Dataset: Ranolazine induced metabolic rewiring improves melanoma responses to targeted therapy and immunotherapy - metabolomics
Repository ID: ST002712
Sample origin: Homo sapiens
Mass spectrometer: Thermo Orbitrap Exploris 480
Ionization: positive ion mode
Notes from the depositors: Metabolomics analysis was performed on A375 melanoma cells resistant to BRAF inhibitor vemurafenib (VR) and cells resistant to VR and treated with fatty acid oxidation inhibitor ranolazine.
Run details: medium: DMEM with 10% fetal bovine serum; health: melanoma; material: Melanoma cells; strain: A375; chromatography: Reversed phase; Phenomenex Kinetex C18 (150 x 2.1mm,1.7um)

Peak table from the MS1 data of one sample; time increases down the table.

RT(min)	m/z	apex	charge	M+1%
4.31	171.102	5.3e4	-	-
4.33	148.953	3.8e4	-	-
4.33	185.117	3.8e4	-	-
4.35	99.014	1.8e5	-	-
4.37	242.211	4.0e4	-	-
4.38	227.408	9.0e4	-	-
4.38	171.101	4.8e4	-	-
4.40	174.112	4.4e4	-	-
4.40	88.023	4.1e4	-	-
4.41	185.117	4.4e4	-	-
4.42	194.115	3.9e5	-	-
4.44	227.410	7.2e4	-	-
4.46	270.142	3.8e4	-	-
4.47	90.008	1.4e5	-	-
4.49	88.023	4.5e4	-	-
4.49	185.117	4.4e4	-	-
4.52	289.966	4.6e4	-	-
4.52	113.547	4.4e4	-	-
4.54	185.116	3.9e4	-	-
4.54	105.016	3.9e4	-	-
4.54	148.953	3.8e4	-	-
4.55	99.014	1.5e5	-	-
4.55	110.522	9.1e4	-	-
4.56	185.117	4.3e4	-	-
4.57	90.008	1.3e5	-	-
4.57	111.522	4.3e4	-	-
4.57	171.102	8.0e4	-	-
4.58	88.023	5.4e4	-	-
4.58	98.014	4.7e4	-	-
4.59	90.009	1.3e5	-	-
4.60	146.118	4.4e4	-	-
4.62	110.522	6.3e4	-	-
4.63	99.014	1.3e5	-	-
4.64	88.023	5.9e4	-	-
4.65	194.116	2.9e5	-	-
4.65	185.117	4.2e4	-	-
4.66	90.008	1.1e5	-	-
4.66	88.023	4.4e4	-	-
4.67	111.522	3.8e4	-	-
4.69	110.522	8.0e4	-	-
